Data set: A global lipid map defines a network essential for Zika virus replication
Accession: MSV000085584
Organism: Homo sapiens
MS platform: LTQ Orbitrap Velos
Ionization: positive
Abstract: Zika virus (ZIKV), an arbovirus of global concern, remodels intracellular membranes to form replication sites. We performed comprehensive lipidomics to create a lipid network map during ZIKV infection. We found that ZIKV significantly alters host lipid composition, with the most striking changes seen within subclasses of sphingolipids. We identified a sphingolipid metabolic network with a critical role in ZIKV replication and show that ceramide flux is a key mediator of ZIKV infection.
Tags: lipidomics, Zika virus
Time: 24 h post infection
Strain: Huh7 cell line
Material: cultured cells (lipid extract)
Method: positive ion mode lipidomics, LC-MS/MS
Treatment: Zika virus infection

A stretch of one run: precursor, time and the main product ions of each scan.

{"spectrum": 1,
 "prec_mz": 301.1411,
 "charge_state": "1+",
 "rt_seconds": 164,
 "mz": [128.953,218.944,245.078,301.144],
 "intensity": [101,11,12,1000]}

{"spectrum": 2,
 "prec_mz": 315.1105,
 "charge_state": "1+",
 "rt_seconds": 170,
 "mz": [94.069,128.953,132.917,185.842,187.112,203.008,247.119,274.909],
 "intensity": [106,1000,89,107,182,313,96,167]}

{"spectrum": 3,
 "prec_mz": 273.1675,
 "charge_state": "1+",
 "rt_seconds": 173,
 "mz": [81.109,123.115,137.116,138.957,171.177,189.020,191.210,204.958,207.142,215.182,216.101,221.093,237.183,241.108,250.260,255.255,256.151],
 "intensity": [40,75,85,89,53,435,184,91,288,141,83,45,156,81,66,1000,360]}

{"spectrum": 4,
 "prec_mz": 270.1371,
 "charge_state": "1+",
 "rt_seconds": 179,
 "mz": [103.078,110.148,113.058,120.141,128.031,138.991,166.169,166.949,168.141,184.981,187.983,194.209,203.018,205.127,207.151,209.195,211.207,216.220,226.271,229.203,230.240,245.071,252.271,253.181],
 "intensity": [442,22,73,624,47,81,56,24,62,94,67,38,55,123,56,371,92,55,69,86,30,47,312,1000]}

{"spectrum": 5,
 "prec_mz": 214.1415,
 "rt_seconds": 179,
 "mz": [141.000,155.118,158.027,214.141],
 "intensity": [22,19,38,1000]}

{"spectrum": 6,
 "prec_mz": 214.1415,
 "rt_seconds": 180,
 "mz": [98.086,108.031,141.067,142.165,158.064,170.166,172.078,196.251,197.176],
 "intensity": [82,167,79,83,438,70,234,159,1000]}

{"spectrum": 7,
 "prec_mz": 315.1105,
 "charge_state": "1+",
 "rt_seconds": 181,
 "mz": [120.916,128.953,147.080,150.995,153.983,187.113,195.007,206.986,238.803,243.746,257.789,285.234,315.108],
 "intensity": [119,1000,161,152,87,196,186,117,98,102,89,100,130]}

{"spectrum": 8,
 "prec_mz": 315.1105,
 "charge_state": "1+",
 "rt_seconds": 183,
 "mz": [123.120,129.016,133.148,141.142,155.185,162.897,169.134,187.113,201.184,203.065,209.145,213.272,214.228,217.192,230.103,230.998,233.127,239.270,242.245,243.190,248.984,257.235,259.143,271.295,273.159,279.233,283.145,287.122,297.301,298.292],
 "intensity": [205,51,37,81,46,54,120,235,48,160,149,52,163,64,107,36,230,101,69,52,250,352,56,116,619,123,62,271,1000,288]}

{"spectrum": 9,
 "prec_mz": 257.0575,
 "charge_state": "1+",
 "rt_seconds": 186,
 "mz": [69.089,124.858,127.006,131.104,142.177,159.051,159.950,169.108,172.225,173.046,175.192,179.209,196.233,197.137,199.196,201.240,211.211,213.157,217.108,221.188,225.177,229.167,239.273],
 "intensity": [11,18,10,76,11,1000,67,30,24,132,12,38,28,35,81,34,44,46,33,25,18,40,357]}

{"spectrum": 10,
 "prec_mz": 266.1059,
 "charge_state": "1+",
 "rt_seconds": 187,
 "mz": [86.982,108.017,119.028,122.133,134.016,138.105,142.153,154.125,154.848,159.175,163.131,181.169,185.179,195.177,207.178,209.160,220.214,224.099,231.174,248.089,249.182],
 "intensity": [30,64,26,38,79,25,57,315,55,45,20,1000,66,116,845,114,169,118,61,804,645]}

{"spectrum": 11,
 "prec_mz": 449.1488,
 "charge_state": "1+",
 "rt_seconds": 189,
 "mz": [128.953,138.927,147.118,180.793,240.288,260.992,328.832,337.023,393.086,449.145],
 "intensity": [105,12,13,14,12,105,20,529,1000,155]}

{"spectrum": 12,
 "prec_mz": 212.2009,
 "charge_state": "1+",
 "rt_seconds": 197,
 "mz": [100.122,113.065,137.056,139.169,154.193,167.990,171.106,183.178,188.947],
 "intensity": [297,204,439,704,1000,175,95,59,116]}

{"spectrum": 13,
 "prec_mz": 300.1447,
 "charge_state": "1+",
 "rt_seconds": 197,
 "mz": [123.117,128.954,300.144],
 "intensity": [23,13,1000]}

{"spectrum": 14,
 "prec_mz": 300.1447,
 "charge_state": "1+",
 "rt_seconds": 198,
 "mz": [121.006,123.062,133.007,137.070,154.096,194.126,200.185,205.097,212.225,241.071,255.169,255.919,257.263,258.246,258.947,265.210,268.177,272.252,282.261,283.194],
 "intensity": [81,476,248,92,46,92,43,139,72,148,126,47,248,64,136,57,154,51,1000,442]}

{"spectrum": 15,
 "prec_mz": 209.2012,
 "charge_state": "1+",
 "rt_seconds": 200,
 "mz": [82.025,97.023,99.099,121.128,127.019,128.980,133.113,135.059,139.157,147.117,151.121,152.070,153.179,163.164,165.186,181.190,182.159,191.069,192.002],
 "intensity": [12,27,33,30,41,15,11,74,372,35,214,30,87,73,14,54,214,1000,35]}

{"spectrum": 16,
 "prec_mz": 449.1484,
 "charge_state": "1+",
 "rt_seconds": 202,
 "mz": [128.953,133.921,150.092,257.155,260.992,325.665,328.832,337.023,380.711,393.087,402.323,418.690,432.288,449.144],
 "intensity": [308,42,36,39,120,37,82,498,43,1000,42,37,40,131]}

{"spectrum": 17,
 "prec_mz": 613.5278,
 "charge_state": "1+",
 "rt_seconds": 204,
 "mz": [323.012,356.107,357.132,358.183,388.147,394.096,427.903,474.441,475.466,477.215,484.720,493.412,494.409,496.140,501.440,502.459,529.043,531.188,546.954,551.298,553.118,554.187,555.272,556.064,557.437,566.631,569.076,570.051,571.862,577.466,578.461,588.012,592.337,595.133,596.239,604.940],
 "intensity": [35,29,56,41,50,38,46,1000,171,25,27,31,36,27,820,182,98,37,36,43,80,116,65,35,32,24,53,59,25,27,35,26,35,213,157,32]}

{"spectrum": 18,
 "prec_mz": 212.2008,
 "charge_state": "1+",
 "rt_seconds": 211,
 "mz": [87.105,115.102,136.115,154.151,170.219,184.131],
 "intensity": [190,161,340,1000,173,142]}

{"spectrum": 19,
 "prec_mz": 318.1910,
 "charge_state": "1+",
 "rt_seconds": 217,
 "mz": [113.096,183.972,191.189,199.065,201.153,216.271,225.098,233.075,237.011,246.191,247.073,257.180,258.277,259.189,260.117,260.977,269.146,272.261,275.034,277.248,283.091,286.242,291.058,301.266],
 "intensity": [171,12,14,16,25,21,44,73,55,32,27,22,44,28,91,21,19,29,33,59,26,26,32,1000]}

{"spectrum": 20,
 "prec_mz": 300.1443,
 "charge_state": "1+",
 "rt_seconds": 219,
 "mz": [99.031,116.088,128.916,144.102,145.030,164.871,166.096,192.101,193.195,196.081,200.013,202.188,212.106,215.015,223.063,231.045,238.097,239.980,240.960,242.131,244.236,254.983,256.189,257.165,258.285,258.930,259.822,269.027,272.215,276.795,282.087,283.178],
 "intensity": [197,81,67,101,257,176,135,118,90,60,51,117,54,301,62,132,87,202,279,104,126,303,128,211,160,393,109,194,107,113,674,1000]}

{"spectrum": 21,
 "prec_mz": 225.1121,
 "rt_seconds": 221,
 "mz": [55.062,79.104,81.071,93.096,95.114,97.121,99.057,107.124,109.147,111.115,123.148,125.135,127.161,135.041,153.059,179.198,182.188,189.124,207.185],
 "intensity": [575,24,1000,28,21,123,317,44,106,28,34,145,13,67,939,26,12,14,218]}

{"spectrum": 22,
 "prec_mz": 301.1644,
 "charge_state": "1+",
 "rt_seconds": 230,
 "mz": [95.101,173.182,181.011,203.032,209.186,213.237,216.254,218.173,219.019,227.281,237.239,241.182,243.028,255.268,257.177,258.943,260.078,263.125,265.283,273.074,275.257,283.218,284.205,290.917],
 "intensity": [46,154,173,121,40,183,71,114,111,179,149,194,67,244,110,418,116,133,39,96,85,1000,322,65]}

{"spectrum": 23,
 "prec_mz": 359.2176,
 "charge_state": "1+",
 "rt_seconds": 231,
 "mz": [186.076,191.195,192.128,204.171,222.204,223.218,239.102,243.235,256.914,274.137,274.909,282.220,287.185,298.942,300.079,300.994,303.149,303.967,313.309,315.190,317.875,319.028,320.050,320.946,341.159,342.183,350.712],
 "intensity": [33,62,28,51,101,28,160,105,69,127,39,175,211,306,146,620,367,70,37,149,137,48,49,99,1000,533,133]}

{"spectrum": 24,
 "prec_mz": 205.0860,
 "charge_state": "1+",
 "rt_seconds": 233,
 "mz": [95.089,121.092,123.153,147.180,149.053,161.206,163.855,177.115,187.222,187.993],
 "intensity": [88,47,83,101,1000,54,164,29,236,109]}

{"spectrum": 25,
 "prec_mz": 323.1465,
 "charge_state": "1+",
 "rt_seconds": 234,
 "mz": [104.992,128.954,164.920,164.975,174.096,251.125,262.898,280.909,323.146],
 "intensity": [8,23,20,9,6,105,83,46,1000]}

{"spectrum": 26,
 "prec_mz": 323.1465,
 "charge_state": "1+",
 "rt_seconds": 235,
 "mz": [95.062,98.040,127.095,135.163,151.183,165.217,184.235,204.200,226.903,233.206,239.127,240.928,249.917,251.959,253.267,260.322,263.027,265.065,266.024,267.984,277.173,279.240,281.761,284.859,287.211,292.199,299.911,305.156,306.252,308.369],
 "intensity": [38,72,31,116,27,49,60,34,58,21,27,28,55,15,75,44,245,60,94,25,207,67,79,20,156,104,54,1000,204,50]}

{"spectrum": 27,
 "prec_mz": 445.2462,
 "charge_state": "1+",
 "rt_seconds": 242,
 "mz": [216.123,227.917,250.255,287.243,315.160,323.093,333.301,340.975,348.939,355.237,359.140,360.070,361.000,363.043,367.279,381.933,385.101,386.051,387.108,387.986,389.174,401.072,403.149,404.165,405.806,409.057,413.106,414.246,420.311,427.226,428.420,429.094,431.991,436.786,437.740,439.827],
 "intensity": [20,18,26,30,39,17,30,17,29,41,35,38,47,76,17,30,45,141,284,73,21,35,36,27,16,40,17,22,30,277,272,1000,26,198,17,43]}

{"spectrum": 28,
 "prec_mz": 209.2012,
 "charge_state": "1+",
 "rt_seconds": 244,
 "mz": [135.141,149.043,151.162,153.115,165.049,166.177,167.099,173.171,180.103,182.122,191.054,192.130],
 "intensity": [24,580,283,88,24,196,177,46,49,409,1000,94]}

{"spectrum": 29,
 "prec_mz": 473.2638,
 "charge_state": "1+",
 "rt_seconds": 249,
 "mz": [186.110,259.205,265.150,295.359,333.348,343.203,349.364,353.247,357.214,358.160,361.288,371.372,375.102,387.142,387.941,391.151,397.251,399.774,401.318,409.015,412.501,413.283,415.052,415.947,417.235,418.429,428.418,429.125,431.039,431.855,437.045,438.274,441.137,455.193,456.179,464.161],
 "intensity": [32,33,43,76,44,111,32,30,240,29,121,181,28,67,70,133,43,27,29,125,119,42,447,96,1000,77,80,52,39,60,34,45,51,325,132,61]}

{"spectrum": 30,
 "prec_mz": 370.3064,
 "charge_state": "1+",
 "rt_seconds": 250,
 "mz": [145.159,182.934,189.128,190.194,203.986,209.080,227.095,239.981,245.101,253.194,254.156,254.819,259.228,272.332,275.049,283.255,286.144,297.716,308.325,309.939,311.156,312.071,312.982,327.093,328.139,330.232,334.397,335.222,342.298,344.918,347.919,351.965,353.268,355.066,360.094,362.368],
 "intensity": [156,249,128,130,168,118,309,128,437,134,131,181,194,111,113,386,431,224,131,451,1000,556,640,315,817,331,656,229,257,213,250,239,784,583,344,687]}
